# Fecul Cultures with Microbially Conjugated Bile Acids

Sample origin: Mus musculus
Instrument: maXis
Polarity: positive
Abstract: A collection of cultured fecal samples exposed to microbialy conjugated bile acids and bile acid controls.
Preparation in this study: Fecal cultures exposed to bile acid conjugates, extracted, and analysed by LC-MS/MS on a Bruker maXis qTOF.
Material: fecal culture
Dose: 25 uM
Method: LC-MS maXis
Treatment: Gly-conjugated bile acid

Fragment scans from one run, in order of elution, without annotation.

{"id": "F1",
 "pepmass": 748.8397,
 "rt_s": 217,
 "data": [[183.1481, 27], [188.0686, 16], [205.0944, 30], [211.1441, 27], [299.1776, 23], [330.1628, 15], [415.2338, 100], [416.2444, 21], [431.2260, 15], [517.2369, 36], [562.2709, 15], [746.3918, 18], [746.8630, 19], [748.8333, 25]]}

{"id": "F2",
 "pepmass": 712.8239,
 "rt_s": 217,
 "data": [[215.1437, 38], [228.1298, 27], [244.0884, 26], [256.0923, 22], [357.1808, 34], [358.1874, 23], [359.2264, 24], [415.2319, 31], [471.2234, 47], [556.3168, 25], [567.2783, 48], [584.3137, 100], [585.3165, 55], [698.3781, 32]]}

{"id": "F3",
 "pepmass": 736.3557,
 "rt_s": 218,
 "data": [[116.0685, 6], [197.1263, 6], [203.0991, 15], [263.1377, 100], [264.1403, 19], [341.1750, 7], [346.1204, 8], [347.1332, 7], [356.2132, 7], [400.1909, 11], [475.1640, 11], [641.3783, 10], [716.3030, 7], [736.3497, 66]]}

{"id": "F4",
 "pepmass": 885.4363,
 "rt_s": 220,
 "data": [[249.1582, 20], [276.1161, 35], [334.1820, 56], [335.1798, 17], [389.2027, 36], [447.2578, 16], [463.2059, 17], [497.2359, 35], [582.3243, 18], [610.3131, 28], [611.3233, 25], [739.3571, 23], [883.4582, 15], [885.4359, 100]]}

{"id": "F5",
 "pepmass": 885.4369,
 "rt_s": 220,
 "data": [[136.0758, 23], [147.0723, 18], [249.1575, 17], [258.1024, 25], [276.1185, 28], [277.1500, 23], [334.1720, 41], [389.1971, 45], [469.2383, 30], [497.2363, 28], [582.3264, 28], [609.2892, 20], [610.3148, 35], [885.4281, 100]]}

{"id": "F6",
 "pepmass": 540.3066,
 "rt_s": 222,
 "data": [[116.0659, 10], [155.1122, 19], [175.0792, 8], [200.1391, 59], [201.1222, 19], [215.1353, 100], [216.1420, 10], [217.1103, 8], [228.1290, 11], [229.1143, 8], [244.1211, 9], [263.1416, 20], [280.1962, 11], [409.2366, 8]]}

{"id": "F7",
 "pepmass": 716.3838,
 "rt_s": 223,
 "data": [[183.1106, 43], [200.1397, 57], [228.1322, 100], [229.1152, 39], [244.0909, 62], [357.1745, 56], [358.1647, 29], [359.1175, 56], [455.1763, 53], [471.2229, 33], [472.2019, 64], [557.2909, 33], [585.2864, 31], [716.3806, 58]]}

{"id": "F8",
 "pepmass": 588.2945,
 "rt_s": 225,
 "data": [[110.0684, 7], [136.0747, 7], [166.0819, 9], [197.1280, 11], [209.0919, 5], [213.1266, 5], [229.1164, 7], [233.1280, 10], [261.1228, 6], [263.1376, 100], [264.1414, 17], [279.1322, 12], [311.1413, 15], [378.1993, 13]]}

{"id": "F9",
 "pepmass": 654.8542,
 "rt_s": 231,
 "data": [[136.0763, 10], [173.1310, 8], [188.1006, 6], [201.1213, 8], [213.0884, 11], [215.1341, 7], [229.1509, 21], [230.1121, 100], [231.1136, 23], [233.1487, 15], [247.1098, 7], [302.1518, 11], [327.1357, 7], [329.1826, 11]]}

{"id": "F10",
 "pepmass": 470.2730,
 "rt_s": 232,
 "data": [[120.0797, 7], [155.0808, 6], [156.0799, 4], [183.1452, 6], [229.1543, 100], [230.1590, 6], [231.1658, 5], [410.2526, 9], [467.2794, 6]]}

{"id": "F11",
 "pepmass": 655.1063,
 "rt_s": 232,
 "data": [[86.0979, 9], [181.0915, 9], [215.1357, 11], [229.1514, 100], [230.1097, 36], [230.1544, 11], [231.1008, 17], [233.1461, 23], [302.1476, 12], [327.1357, 16], [328.1411, 7], [329.1873, 10], [347.1921, 9], [453.1738, 7]]}

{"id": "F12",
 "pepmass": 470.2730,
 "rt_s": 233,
 "data": [[84.0454, 5], [120.0784, 7], [127.0835, 5], [132.1016, 4], [147.0741, 5], [155.0823, 19], [183.1105, 4], [183.1490, 6], [201.1236, 7], [229.1540, 100], [230.1594, 10], [410.2622, 7], [411.2536, 4], [467.2682, 6]]}

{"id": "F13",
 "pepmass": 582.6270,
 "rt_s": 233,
 "data": [[120.0786, 11], [147.0756, 8], [157.1275, 11], [169.1307, 13], [197.1281, 9], [217.1317, 8], [244.1284, 20], [245.1371, 7], [263.1381, 100], [264.1421, 15], [266.1571, 12], [326.1687, 12], [394.2102, 11], [489.2256, 8]]}

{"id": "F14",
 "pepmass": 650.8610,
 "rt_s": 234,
 "data": [[229.1525, 26], [230.1104, 53], [231.0950, 100], [232.0960, 9], [263.1364, 7], [330.1577, 5]]}

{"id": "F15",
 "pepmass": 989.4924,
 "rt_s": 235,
 "data": [[212.1055, 7], [229.1499, 18], [440.2476, 100], [441.2504, 27], [442.2516, 7], [522.2519, 5], [550.2456, 6], [762.3536, 5], [989.4938, 17]]}

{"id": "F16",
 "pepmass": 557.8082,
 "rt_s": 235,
 "data": [[120.0802, 12], [129.1030, 14], [132.1004, 17], [136.0755, 28], [155.0787, 32], [215.1360, 100], [243.1325, 18], [244.1267, 16], [250.1696, 14], [258.1055, 22], [272.1579, 51], [405.2032, 18], [415.2145, 24], [534.2570, 16]]}

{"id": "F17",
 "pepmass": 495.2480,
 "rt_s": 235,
 "data": [[120.0784, 17], [188.0672, 18], [201.1177, 10], [207.1106, 100], [208.1182, 18], [212.1007, 19], [229.1525, 86], [230.1557, 12], [235.1063, 23], [309.1457, 11], [322.1432, 14], [419.1521, 13], [437.1607, 13], [440.2367, 9]]}

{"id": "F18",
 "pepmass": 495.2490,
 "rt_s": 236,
 "data": [[102.0531, 8], [120.0783, 8], [129.1029, 8], [185.1657, 8], [188.0696, 16], [207.1112, 94], [208.1191, 10], [212.1019, 12], [229.1525, 100], [230.1558, 21], [235.1057, 29], [316.1493, 9], [419.1582, 10], [437.1653, 16]]}

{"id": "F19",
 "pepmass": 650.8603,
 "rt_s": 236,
 "data": [[217.0911, 6], [229.1513, 53], [230.1105, 51], [231.0948, 100], [232.1008, 11], [233.1031, 7], [263.1370, 11], [292.1605, 10], [326.1665, 7], [327.1319, 21], [328.2243, 10], [332.2095, 8], [337.0962, 7], [566.2584, 7]]}

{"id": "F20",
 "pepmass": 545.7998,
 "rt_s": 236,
 "data": [[120.0825, 8], [141.0998, 9], [143.1162, 28], [171.1090, 18], [217.1319, 100], [218.1350, 18], [227.0974, 10], [245.1268, 45], [326.1699, 18], [351.2022, 13], [450.2826, 10], [460.7522, 17], [461.2480, 7], [473.2393, 10]]}

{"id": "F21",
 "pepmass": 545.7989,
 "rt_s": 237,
 "data": [[120.0809, 12], [143.1157, 23], [169.0952, 9], [171.1124, 14], [204.1346, 7], [217.1319, 100], [218.1336, 14], [227.1013, 14], [245.1271, 41], [326.1714, 16], [351.2012, 17], [460.7503, 13], [461.2458, 6], [473.2331, 6]]}

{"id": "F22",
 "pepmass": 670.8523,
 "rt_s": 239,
 "data": [[173.1267, 16], [199.1105, 13], [201.1221, 48], [227.1002, 22], [283.1438, 8], [300.1896, 56], [301.1963, 11], [358.1969, 100], [359.1965, 30], [360.1984, 9], [435.2558, 9], [521.2589, 8], [634.3322, 18], [668.3371, 7]]}

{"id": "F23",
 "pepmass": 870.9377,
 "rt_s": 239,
 "data": [[217.1086, 8], [229.1565, 8], [244.1257, 100], [245.1261, 14], [263.1365, 7], [331.1597, 10], [391.1930, 7], [428.2068, 13], [695.3484, 5], [749.3942, 5], [785.8831, 5], [867.4549, 6], [868.3871, 7], [870.9274, 7]]}

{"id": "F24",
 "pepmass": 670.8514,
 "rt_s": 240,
 "data": [[136.0731, 9], [173.1259, 19], [201.1208, 59], [227.1011, 16], [235.1459, 8], [245.1287, 9], [263.1393, 22], [300.1887, 100], [301.1911, 23], [358.1950, 86], [359.2006, 25], [463.2554, 18], [634.3317, 24], [635.3262, 9]]}

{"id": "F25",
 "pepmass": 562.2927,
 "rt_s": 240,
 "data": [[120.0782, 10], [129.1025, 7], [133.1028, 6], [136.0737, 4], [166.0850, 9], [167.0882, 6], [217.1296, 12], [245.1331, 6], [263.1340, 100], [264.1372, 26], [326.1723, 8], [373.2181, 4], [536.2838, 14], [537.2781, 5]]}

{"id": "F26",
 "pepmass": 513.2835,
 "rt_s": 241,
 "data": [[120.0789, 11], [132.0994, 6], [133.0872, 5], [171.1467, 17], [172.1554, 9], [199.1397, 11], [201.1284, 7], [221.1432, 6], [227.1025, 12], [244.1236, 5], [245.1105, 100], [246.1119, 9], [342.1816, 20], [455.2685, 9]]}

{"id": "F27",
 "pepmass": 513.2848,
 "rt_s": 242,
 "data": [[120.0777, 7], [171.1509, 26], [199.1437, 13], [209.0939, 6], [217.1328, 5], [227.1017, 7], [245.1133, 100], [246.1179, 19], [342.1815, 14], [375.2461, 7], [427.2728, 5], [455.2646, 17], [472.2963, 11], [486.2635, 6]]}

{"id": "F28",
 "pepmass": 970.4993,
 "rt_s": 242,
 "data": [[229.1517, 10], [327.2030, 10], [398.1831, 10], [399.1582, 10], [424.2511, 10], [527.2141, 10], [644.3016, 81], [645.3002, 52], [646.3134, 10], [725.3589, 24], [758.3420, 24], [759.3520, 12], [853.4113, 23], [970.5010, 100]]}

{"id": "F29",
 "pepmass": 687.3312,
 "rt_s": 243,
 "data": [[212.1018, 20], [213.0986, 4], [213.1235, 9], [217.0793, 13], [229.1527, 100], [230.1574, 16], [263.1395, 6], [288.1191, 11], [423.2273, 4], [440.2518, 37], [441.2473, 9], [534.2191, 5], [647.2990, 6], [648.3099, 4]]}

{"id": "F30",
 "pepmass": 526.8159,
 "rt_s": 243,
 "data": [[171.1091, 4], [183.1476, 8], [187.1077, 18], [187.1503, 4], [199.1394, 5], [229.1513, 100], [230.1531, 12], [494.2379, 4]]}

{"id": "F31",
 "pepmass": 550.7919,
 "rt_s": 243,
 "data": [[136.0716, 11], [183.1466, 8], [201.1254, 7], [213.0879, 15], [217.1278, 6], [221.1397, 7], [230.1139, 100], [231.1159, 16], [235.1415, 21], [245.1258, 10], [263.1364, 9], [337.2180, 13], [365.2203, 18], [399.1967, 8]]}

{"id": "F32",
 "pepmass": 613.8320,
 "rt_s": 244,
 "data": [[120.0808, 17], [173.1293, 64], [201.0862, 10], [201.1216, 91], [217.1324, 34], [261.1230, 15], [263.1405, 40], [300.1895, 100], [301.1909, 24], [428.2159, 11], [435.2669, 15], [463.2537, 19], [520.2938, 64], [521.2910, 25]]}

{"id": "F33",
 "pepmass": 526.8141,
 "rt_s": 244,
 "data": [[143.1150, 5], [171.1113, 5], [187.1067, 8], [229.1525, 100], [230.1560, 13], [441.7611, 6]]}

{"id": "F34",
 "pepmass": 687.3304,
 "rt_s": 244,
 "data": [[212.1020, 14], [217.0791, 12], [229.1507, 100], [230.1539, 11], [288.1159, 11], [343.1949, 4], [440.2439, 35], [441.2523, 8], [647.3008, 6]]}

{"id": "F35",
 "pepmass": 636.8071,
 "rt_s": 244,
 "data": [[159.0730, 9], [185.0911, 5], [187.0699, 6], [212.1008, 19], [229.1528, 100], [230.1553, 12], [343.1975, 4], [440.2484, 14], [441.2532, 6], [518.2048, 4], [534.2312, 4]]}

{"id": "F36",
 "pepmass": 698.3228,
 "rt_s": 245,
 "data": [[129.1009, 6], [189.0865, 12], [217.0793, 37], [229.1509, 100], [230.1532, 19], [263.1339, 7], [288.1117, 10], [415.2159, 7], [440.2489, 41], [441.2607, 14], [463.2454, 10], [472.1897, 7], [619.3279, 7], [695.3558, 6]]}

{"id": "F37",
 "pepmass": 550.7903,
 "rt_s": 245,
 "data": [[86.0942, 9], [136.0741, 20], [156.0761, 7], [183.1473, 9], [217.1341, 8], [230.1117, 100], [231.1174, 19], [235.1416, 32], [245.1267, 13], [263.1444, 13], [337.2227, 20], [365.2166, 8], [366.2274, 13], [399.2018, 10]]}

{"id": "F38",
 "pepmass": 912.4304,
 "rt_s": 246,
 "data": [[212.1034, 18], [229.1527, 100], [230.1559, 11], [287.1356, 7], [440.2497, 68], [441.2472, 19], [450.1965, 10], [551.2498, 8], [666.2612, 8], [719.3026, 9], [737.3112, 31], [738.3127, 21], [755.3910, 7], [756.3787, 9]]}

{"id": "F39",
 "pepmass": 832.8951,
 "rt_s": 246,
 "data": [[212.1004, 31], [213.0981, 5], [229.1532, 98], [230.1561, 17], [341.1801, 6], [343.1910, 6], [358.1906, 5], [440.2450, 100], [441.2471, 34], [579.2424, 24], [580.2280, 6], [647.3081, 6], [755.3898, 5], [756.3943, 7]]}

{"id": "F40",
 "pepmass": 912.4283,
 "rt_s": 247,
 "data": [[212.0996, 7], [229.1521, 76], [230.1547, 13], [269.1212, 10], [287.1305, 7], [343.1952, 8], [440.2458, 100], [441.2482, 15], [450.1982, 7], [666.2713, 8], [719.2916, 7], [737.3035, 34], [738.3130, 13], [755.3898, 8]]}

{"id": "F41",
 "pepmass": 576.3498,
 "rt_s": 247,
 "data": [[185.1642, 52], [186.1624, 8], [212.1011, 6], [213.1560, 24], [214.1623, 9], [229.1522, 100], [230.1586, 12], [261.1566, 6], [270.1844, 10], [279.1316, 74], [280.1338, 11], [340.1180, 6], [357.1366, 10], [504.2156, 6]]}

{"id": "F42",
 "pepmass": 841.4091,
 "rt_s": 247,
 "data": [[212.0959, 11], [213.1586, 8], [229.1535, 100], [230.1564, 11], [231.1607, 7], [244.1312, 18], [292.1286, 8], [343.1942, 6], [440.2480, 91], [441.2538, 17], [579.2422, 23], [580.2274, 9], [755.3849, 7], [833.4014, 6]]}

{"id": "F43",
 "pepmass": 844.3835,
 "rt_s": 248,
 "data": [[195.0780, 9], [212.1027, 24], [229.1542, 100], [230.1600, 19], [244.1249, 11], [292.1229, 13], [393.1800, 7], [440.2490, 93], [441.2555, 32], [442.2637, 12], [579.2333, 23], [580.2530, 17], [755.3804, 9], [844.3957, 10]]}

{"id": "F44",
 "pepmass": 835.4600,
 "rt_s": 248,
 "data": [[212.1005, 20], [229.1526, 100], [230.1539, 12], [343.1939, 6], [358.1937, 4], [423.2187, 5], [440.2468, 93], [441.2471, 20], [579.2408, 10], [580.2415, 4], [755.3956, 5]]}

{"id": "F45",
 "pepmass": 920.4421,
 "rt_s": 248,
 "data": [[229.1530, 49], [440.2493, 100], [441.2505, 20], [450.1963, 16], [640.3643, 41], [641.3523, 12], [667.2515, 12], [719.2989, 15], [737.3196, 14], [738.3038, 17], [900.8038, 10], [905.9167, 11], [913.9342, 9], [918.4744, 88]]}

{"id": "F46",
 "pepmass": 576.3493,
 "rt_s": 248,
 "data": [[86.0962, 8], [116.0683, 5], [183.1457, 6], [185.1642, 63], [187.1049, 6], [213.1569, 46], [229.1536, 100], [230.1541, 19], [270.1753, 9], [279.1328, 30], [280.1303, 8], [510.8097, 5]]}

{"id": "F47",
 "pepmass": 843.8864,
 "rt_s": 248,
 "data": [[212.1099, 7], [229.1532, 100], [230.1560, 9], [244.1318, 5], [264.1291, 7], [440.2484, 79], [441.2440, 19], [442.2569, 9], [462.2248, 7], [579.2433, 25], [580.2391, 7], [755.3979, 9], [833.4058, 7], [843.8965, 10]]}

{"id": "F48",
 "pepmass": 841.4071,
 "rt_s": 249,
 "data": [[212.0977, 6], [229.1544, 72], [230.1545, 22], [244.1245, 11], [245.1247, 5], [264.1364, 5], [423.2226, 6], [440.2494, 100], [441.2446, 14], [561.2310, 5], [562.2084, 7], [579.2377, 12], [832.8871, 5], [833.3998, 5]]}

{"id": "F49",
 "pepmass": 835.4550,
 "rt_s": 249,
 "data": [[212.1012, 9], [229.1529, 91], [230.1564, 13], [343.1970, 8], [358.1931, 26], [359.1964, 13], [440.2477, 100], [441.2509, 22], [442.2505, 6], [534.2148, 6], [553.3425, 6], [579.2349, 14], [831.3802, 10], [832.3963, 8]]}

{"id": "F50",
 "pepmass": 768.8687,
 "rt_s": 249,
 "data": [[136.0682, 9], [199.1428, 14], [229.1530, 100], [230.1611, 11], [244.1286, 11], [245.1221, 12], [263.1409, 13], [440.2473, 26], [451.1855, 17], [601.2869, 13], [653.4097, 15], [669.8188, 12], [734.3412, 12], [735.3513, 10]]}

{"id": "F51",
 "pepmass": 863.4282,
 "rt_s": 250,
 "data": [[136.0721, 6], [227.1064, 5], [229.1503, 9], [230.1132, 11], [323.1727, 5], [415.2476, 6], [428.2072, 7], [491.2650, 7], [505.2286, 6], [641.3473, 7], [814.4236, 8], [834.8538, 5], [838.4489, 7], [863.4362, 100]]}

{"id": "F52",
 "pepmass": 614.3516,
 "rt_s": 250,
 "data": [[115.0846, 6], [155.0795, 25], [169.1331, 10], [173.1272, 6], [199.1778, 8], [215.1383, 100], [216.1422, 18], [272.1573, 49], [273.1610, 15], [292.1286, 9], [327.2460, 6], [385.2379, 10], [518.2864, 7], [581.3724, 7]]}

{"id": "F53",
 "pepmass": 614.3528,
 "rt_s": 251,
 "data": [[127.0871, 13], [136.0737, 14], [155.0826, 10], [199.1792, 10], [215.1365, 100], [216.1403, 10], [227.1761, 12], [255.1371, 7], [272.1577, 48], [273.1560, 8], [385.2417, 13], [386.2479, 7], [534.2557, 6], [581.3781, 11]]}

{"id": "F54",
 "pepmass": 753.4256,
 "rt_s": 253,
 "data": [[197.1264, 14], [229.1520, 70], [230.1116, 18], [230.1579, 14], [258.1063, 49], [437.2021, 24], [454.2245, 15], [550.2889, 17], [567.3120, 19], [624.8726, 35], [625.3762, 28], [744.4178, 17], [744.9178, 14], [753.4246, 100]]}

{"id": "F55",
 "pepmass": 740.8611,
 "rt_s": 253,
 "data": [[166.0837, 4], [233.0925, 7], [245.1276, 7], [261.0865, 11], [263.1374, 100], [264.1412, 16], [392.1783, 6]]}

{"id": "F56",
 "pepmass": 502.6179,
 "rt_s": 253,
 "data": [[102.0533, 12], [167.0821, 12], [169.1315, 35], [197.1281, 25], [213.0829, 14], [215.1315, 9], [229.1517, 100], [230.1109, 24], [230.1553, 21], [241.0806, 12], [258.1091, 21], [367.2258, 9], [409.2013, 9], [437.1977, 8]]}

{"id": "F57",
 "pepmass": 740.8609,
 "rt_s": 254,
 "data": [[217.1318, 10], [233.0926, 12], [245.1249, 9], [261.0876, 8], [263.1366, 100], [264.1388, 18], [392.1788, 5], [610.8201, 6], [714.3836, 5]]}

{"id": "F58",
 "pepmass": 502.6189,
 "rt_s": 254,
 "data": [[115.0885, 8], [129.0679, 7], [169.1304, 22], [195.0755, 7], [197.1255, 33], [212.1023, 25], [213.0872, 10], [229.1531, 100], [230.1129, 19], [240.0962, 20], [258.1109, 15], [310.2094, 9], [410.2574, 8], [437.1974, 8]]}

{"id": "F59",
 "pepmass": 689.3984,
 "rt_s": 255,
 "data": [[169.1301, 5], [199.1062, 7], [227.0993, 10], [229.1528, 100], [230.1570, 10], [280.1624, 17], [308.1602, 10], [326.1681, 13], [393.2467, 15], [421.2410, 16], [439.2573, 12], [478.2628, 15], [496.2711, 6], [689.3954, 13]]}

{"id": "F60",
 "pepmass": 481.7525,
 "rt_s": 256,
 "data": [[120.0798, 100], [143.1164, 8], [171.1077, 6], [199.1060, 9], [217.1319, 29], [223.1041, 28], [224.1078, 9], [227.1000, 58], [228.0984, 7], [245.1267, 24], [326.1688, 34], [327.1660, 7], [387.2375, 5], [471.2189, 12]]}

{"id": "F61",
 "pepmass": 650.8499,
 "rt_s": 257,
 "data": [[173.1260, 6], [201.1212, 12], [213.0876, 7], [230.1114, 100], [231.1141, 10], [300.1900, 22], [337.2213, 9], [365.2147, 9], [463.2492, 6], [594.3212, 9], [609.3374, 8]]}

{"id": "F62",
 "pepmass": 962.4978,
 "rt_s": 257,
 "data": [[245.1250, 10], [268.1637, 10], [326.1692, 22], [471.2188, 10], [473.2393, 9], [548.2700, 96], [549.2747, 35], [570.2866, 19], [740.3984, 31], [741.4046, 11], [792.3899, 75], [793.3920, 32], [794.3977, 11], [962.4998, 100]]}

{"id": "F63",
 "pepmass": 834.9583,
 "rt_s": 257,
 "data": [[229.1527, 49], [230.1608, 8], [292.1259, 27], [293.1324, 7], [421.1723, 37], [422.1778, 10], [440.2489, 9], [562.2180, 10], [617.2917, 8], [686.3947, 9], [730.3745, 18], [731.3749, 6], [787.4030, 6], [834.9615, 100]]}

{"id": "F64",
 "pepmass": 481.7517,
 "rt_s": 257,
 "data": [[120.0799, 100], [143.1159, 8], [171.1130, 14], [199.1067, 11], [217.1322, 33], [219.1491, 7], [223.1065, 70], [224.1083, 7], [227.1024, 59], [245.1259, 33], [268.1645, 9], [298.1729, 11], [326.1715, 46], [471.2274, 16]]}

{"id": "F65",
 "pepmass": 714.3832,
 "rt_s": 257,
 "data": [[171.1458, 19], [175.1077, 73], [199.1430, 44], [296.1974, 14], [322.1411, 100], [342.1751, 18], [455.2681, 10], [473.2003, 22], [583.3222, 41], [584.3196, 25], [647.3040, 74], [648.3035, 24], [649.3109, 11], [653.3923, 12]]}

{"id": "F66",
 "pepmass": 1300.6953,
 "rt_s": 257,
 "data": [[300.1931, 5], [440.2563, 7], [569.2888, 5], [594.3247, 30], [595.3244, 7], [834.1443, 5], [838.4500, 6], [839.4521, 5], [1071.5791, 9], [1124.9409, 5], [1261.5822, 5], [1276.4695, 6], [1298.1516, 6], [1300.6975, 100]]}

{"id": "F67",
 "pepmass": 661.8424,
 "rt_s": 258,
 "data": [[173.1271, 11], [201.1225, 33], [229.1491, 9], [230.1117, 100], [235.1408, 7], [245.1127, 18], [263.1379, 11], [300.1884, 46], [301.1952, 10], [337.2169, 10], [440.2512, 7], [463.2596, 7], [594.3244, 11], [595.3159, 7]]}

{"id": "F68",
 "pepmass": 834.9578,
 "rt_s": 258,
 "data": [[136.0746, 3], [229.1521, 22], [292.1261, 16], [421.1683, 27], [422.1731, 6], [617.2911, 5], [624.8770, 7], [625.3773, 4], [686.3945, 3], [689.3951, 3], [730.3759, 9], [731.3740, 3], [787.3959, 3], [834.9626, 100]]}

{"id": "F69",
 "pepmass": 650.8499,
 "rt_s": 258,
 "data": [[201.1222, 17], [213.0874, 6], [230.1118, 100], [231.1149, 13], [300.1893, 17], [337.2172, 5], [365.2132, 11], [463.2597, 4], [594.3225, 10], [609.3418, 5]]}

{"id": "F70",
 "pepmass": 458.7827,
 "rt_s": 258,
 "data": [[110.0706, 32], [138.0690, 6], [183.1460, 4], [211.1438, 4], [223.1529, 7], [229.1517, 100], [230.1526, 15], [251.1472, 15], [347.1776, 15], [348.1779, 4], [365.1912, 57], [366.1927, 9]]}

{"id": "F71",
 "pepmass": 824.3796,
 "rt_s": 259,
 "data": [[229.1527, 100], [244.1251, 24], [245.1222, 16], [288.1177, 24], [360.1890, 30], [376.1459, 13], [440.2443, 92], [441.2451, 17], [473.1623, 15], [491.1733, 84], [562.2109, 74], [563.2092, 38], [647.2954, 14], [822.4230, 16]]}

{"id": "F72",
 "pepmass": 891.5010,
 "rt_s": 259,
 "data": [[201.1213, 7], [213.1243, 8], [244.1208, 14], [383.2295, 58], [384.2226, 17], [399.2003, 8], [627.3563, 31], [640.3536, 8], [647.3434, 10], [731.3931, 7], [752.8170, 7], [780.0190, 7], [827.4571, 9], [889.4879, 100]]}

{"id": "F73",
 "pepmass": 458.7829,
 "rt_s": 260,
 "data": [[110.0707, 12], [223.1557, 6], [229.1527, 100], [230.1546, 11], [251.1478, 15], [261.1353, 4], [347.1801, 12], [365.1917, 49], [366.1965, 11]]}

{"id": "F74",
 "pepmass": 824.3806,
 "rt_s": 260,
 "data": [[212.0981, 17], [229.1540, 100], [230.1556, 20], [244.1275, 71], [245.1310, 33], [360.1896, 43], [440.2499, 71], [441.2416, 21], [473.1628, 27], [491.1764, 46], [534.2108, 23], [562.2112, 83], [563.2121, 17], [647.2961, 28]]}

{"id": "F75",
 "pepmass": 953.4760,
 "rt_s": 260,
 "data": [[245.1101, 58], [246.1124, 21], [295.1426, 9], [316.1646, 11], [394.2101, 15], [465.2467, 17], [489.2311, 100], [490.2409, 25], [560.2693, 31], [561.2733, 12], [562.2925, 9], [709.3730, 14], [710.3676, 13], [953.4745, 52]]}

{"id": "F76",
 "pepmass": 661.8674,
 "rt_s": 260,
 "data": [[129.1010, 6], [159.0962, 5], [173.1248, 7], [230.1159, 8], [231.0969, 9], [244.1264, 7], [245.1112, 100], [246.1170, 11], [267.1490, 8], [300.1917, 5], [344.1796, 10], [456.2720, 6], [496.3143, 13], [583.3246, 7]]}

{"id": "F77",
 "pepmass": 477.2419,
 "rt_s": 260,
 "data": [[120.0794, 32], [169.0969, 11], [183.1087, 8], [186.1154, 5], [217.1346, 8], [245.1125, 100], [267.1487, 26], [295.1465, 8], [296.1395, 7], [370.2158, 6], [392.2002, 6], [397.1849, 7], [463.2386, 5], [465.2494, 7]]}

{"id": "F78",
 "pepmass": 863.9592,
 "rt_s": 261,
 "data": [[244.1272, 100], [245.1308, 14], [463.2562, 7], [656.3224, 10]]}

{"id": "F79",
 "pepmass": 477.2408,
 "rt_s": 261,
 "data": [[120.0779, 25], [169.0942, 17], [171.1107, 9], [217.1324, 16], [219.1501, 9], [245.1122, 100], [246.1189, 10], [251.1278, 10], [267.1508, 62], [268.1535, 9], [295.1424, 15], [296.1440, 9], [394.2126, 10], [415.2260, 11]]}

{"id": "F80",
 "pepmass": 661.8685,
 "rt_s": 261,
 "data": [[136.0749, 9], [201.1199, 7], [229.1574, 8], [231.0961, 6], [245.1130, 100], [246.1216, 12], [300.1878, 8], [326.1800, 6], [344.1814, 20], [397.2446, 6], [455.2643, 7], [463.2687, 6], [496.3174, 17], [583.3315, 9]]}

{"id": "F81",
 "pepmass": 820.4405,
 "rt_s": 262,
 "data": [[120.0797, 7], [147.0714, 6], [204.0862, 5], [213.1638, 6], [230.1186, 10], [244.1280, 100], [245.1224, 13], [279.1310, 9], [360.1909, 9], [440.2451, 6], [474.2491, 6], [656.3284, 10], [657.3261, 9], [768.7543, 6]]}

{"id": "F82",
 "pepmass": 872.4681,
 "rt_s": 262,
 "data": [[229.1518, 5], [244.1276, 100], [245.1284, 13], [300.1905, 8], [463.2583, 5], [485.2280, 4], [656.3258, 9], [657.3303, 11], [707.3777, 9]]}

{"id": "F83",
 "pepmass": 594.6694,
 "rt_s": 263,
 "data": [[136.0760, 16], [197.1265, 10], [229.1530, 100], [230.1590, 15], [249.1585, 23], [277.1542, 18], [355.1569, 7], [405.2082, 8], [406.2093, 7], [437.1985, 6], [534.2488, 10], [535.2612, 9], [591.2975, 6], [592.3309, 6]]}

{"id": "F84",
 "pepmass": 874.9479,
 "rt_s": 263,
 "data": [[229.1561, 4], [244.1273, 100], [245.1244, 6], [300.1884, 15], [357.2022, 5], [463.2469, 10], [656.3193, 17], [657.3296, 5], [707.3729, 8], [708.3677, 7], [864.9547, 4], [874.9363, 9]]}

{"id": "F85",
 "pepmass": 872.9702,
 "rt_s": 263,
 "data": [[244.1275, 100], [245.1325, 6], [300.1929, 13], [463.2507, 15], [656.3270, 17], [707.3751, 6], [708.3860, 5], [864.4719, 4]]}

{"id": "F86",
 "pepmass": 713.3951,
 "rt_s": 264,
 "data": [[159.1093, 19], [187.1065, 14], [211.1411, 20], [229.1523, 20], [231.1675, 13], [318.2036, 17], [323.1678, 17], [392.1942, 72], [410.2009, 20], [543.3047, 17], [638.8357, 12], [639.3419, 20], [640.3686, 100], [641.3688, 30]]}

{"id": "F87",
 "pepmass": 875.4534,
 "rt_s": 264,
 "data": [[137.0732, 4], [178.0716, 4], [215.1383, 6], [229.1449, 8], [244.1287, 100], [245.1366, 13], [300.1932, 11], [301.1937, 5], [409.2038, 6], [463.2517, 12], [656.3228, 6], [678.2817, 5], [875.4637, 5]]}

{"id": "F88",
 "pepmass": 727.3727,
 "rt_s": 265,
 "data": [[157.1369, 5], [183.1505, 9], [213.1194, 6], [229.1508, 15], [245.1066, 6], [263.1303, 8], [279.1311, 100], [280.1376, 20], [442.1921, 11], [539.2493, 11], [540.2627, 6], [558.3262, 5], [618.2899, 6], [725.3744, 7]]}

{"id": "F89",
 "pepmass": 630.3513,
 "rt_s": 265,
 "data": [[187.1049, 12], [229.1514, 100], [230.1549, 12]]}

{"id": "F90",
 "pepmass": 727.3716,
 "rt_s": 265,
 "data": [[136.0710, 5], [183.1447, 7], [187.0094, 5], [229.1532, 7], [230.1590, 7], [261.1251, 5], [265.1076, 7], [279.1321, 100], [280.1349, 30], [442.2083, 6], [465.2529, 5], [471.2150, 8], [539.2555, 11], [541.2655, 5]]}

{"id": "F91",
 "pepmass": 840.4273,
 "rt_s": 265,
 "data": [[136.0744, 10], [159.0923, 16], [229.1536, 72], [322.1542, 39], [328.2224, 24], [350.1476, 74], [351.1449, 15], [468.1900, 9], [513.2115, 100], [514.2107, 36], [515.2126, 9], [584.2906, 21], [612.2849, 43], [613.2926, 13]]}
